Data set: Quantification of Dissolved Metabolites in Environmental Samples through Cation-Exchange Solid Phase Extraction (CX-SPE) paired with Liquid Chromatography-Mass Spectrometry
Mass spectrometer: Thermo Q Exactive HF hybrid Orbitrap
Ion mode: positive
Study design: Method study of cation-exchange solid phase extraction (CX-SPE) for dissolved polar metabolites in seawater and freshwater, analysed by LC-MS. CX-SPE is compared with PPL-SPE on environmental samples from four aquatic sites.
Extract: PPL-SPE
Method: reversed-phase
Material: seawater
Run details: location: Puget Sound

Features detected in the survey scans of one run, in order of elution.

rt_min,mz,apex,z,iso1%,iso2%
0.75,117.991,1.3e5,-,-,-
0.75,259.966,1.0e5,-,-,-
0.75,174.118,8.3e4,-,-,-
0.75,123.056,7.9e4,-,-,-
0.75,123.117,7.8e4,-,-,-
0.75,142.086,7.7e4,-,-,-
0.76,160.007,1.8e5,-,-,-
0.76,347.145,1.6e5,-,-,-
0.76,348.070,1.5e5,-,-,-
0.76,152.996,1.4e5,-,-,-
0.76,222.134,1.4e5,-,-,-
0.76,146.030,1.1e5,-,-,-
0.76,143.082,1.1e5,-,-,-
0.76,274.122,8.8e4,-,-,-
0.76,169.977,8.7e4,-,-,-
0.76,171.102,8.3e4,-,-,-
0.76,260.197,7.8e4,-,-,-
0.76,330.059,3.0e5,-,-,-
0.76,149.941,2.0e5,-,-,-
0.76,125.096,1.9e5,-,-,-
0.76,250.991,1.8e5,-,-,-
0.76,361.016,1.5e5,-,-,-
0.76,180.380,1.5e5,-,-,-
0.76,139.143,1.3e5,-,-,-
0.76,159.000,1.2e5,-,-,-
0.76,185.154,1.2e5,-,-,-
0.76,150.965,9.8e4,-,-,-
0.76,274.923,9.2e4,-,-,-
0.76,165.068,8.3e4,-,-,-
0.76,245.936,8.2e4,-,-,-
0.77,286.050,2.9e5,-,-,-
0.77,100.937,2.8e5,-,-,-
0.77,165.988,2.3e5,-,-,-
0.77,111.021,2.0e5,-,-,-
0.77,172.038,1.8e5,-,-,-
0.77,187.108,1.6e5,-,-,-
0.77,317.091,1.3e5,-,-,-
0.77,181.646,1.3e5,-,-,-
0.77,145.044,9.1e4,-,-,-
0.77,231.098,8.6e4,-,-,-
0.77,129.102,8.3e4,-,-,-
0.77,122.097,7.5e4,-,-,-
0.77,122.547,2.5e5,-,-,-
0.77,190.980,1.7e5,-,-,-
0.77,115.948,1.6e5,-,-,-
0.77,255.098,1.6e5,-,-,-
0.77,207.045,1.6e5,-,-,-
0.77,217.118,1.4e5,-,-,-
0.77,152.039,1.2e5,-,-,-
0.77,193.989,1.1e5,-,-,-
0.77,153.128,1.0e5,-,-,-
0.77,174.015,9.4e4,-,-,-
0.77,214.029,9.2e4,-,-,-
0.77,221.017,8.4e4,-,-,-
0.77,225.996,8.0e4,-,-,-
0.77,245.078,7.5e4,-,-,-
0.77,103.051,7.0e4,-,-,-
0.77,194.975,6.9e4,-,-,-
0.78,111.040,4.9e5,-,-,-
0.78,162.034,2.4e5,-,-,-
0.78,102.536,2.3e5,-,-,-
0.78,185.024,1.9e5,-,-,-
0.78,131.930,1.7e5,-,-,-
0.78,179.013,1.6e5,-,-,-
0.78,213.983,1.5e5,-,-,-
0.78,162.008,1.4e5,-,-,-
0.78,208.955,1.4e5,-,-,-
0.78,233.967,1.3e5,-,-,-
0.78,343.091,1.3e5,-,-,-
0.78,112.018,1.1e5,-,-,-
0.78,161.014,9.9e4,-,-,-
0.78,134.003,8.6e4,-,-,-
0.78,166.029,8.4e4,-,-,-
0.78,200.050,8.2e4,-,-,-
0.78,106.992,4.9e5,-,-,-
0.78,194.966,4.6e5,-,-,-
0.78,144.024,4.3e5,-,-,-
0.78,180.073,4.3e5,-,-,-
0.78,124.041,4.0e5,-,-,-
0.78,222.961,3.9e5,-,-,-
0.78,231.971,3.8e5,-,-,-
0.78,161.050,3.7e5,-,-,-
0.78,144.982,3.1e5,-,-,-
0.78,156.984,3.0e5,-,-,-
0.78,174.954,2.8e5,-,-,-
0.78,215.994,2.7e5,-,-,-
0.78,193.029,2.6e5,-,-,-
0.78,127.073,2.4e5,-,-,-
0.78,168.565,2.2e5,-,-,-
0.78,147.035,2.1e5,-,-,-
0.78,153.077,2.0e5,-,-,-
0.78,196.048,2.0e5,-,-,-
0.78,144.037,2.0e5,-,-,-
0.78,110.522,1.9e5,-,-,-
0.78,187.058,1.9e5,-,-,-
0.78,111.969,1.9e5,-,-,-
0.78,339.069,1.9e5,-,-,-
0.78,136.994,1.7e5,-,-,-
0.78,262.050,1.7e5,-,-,-
0.78,212.932,1.6e5,-,-,-
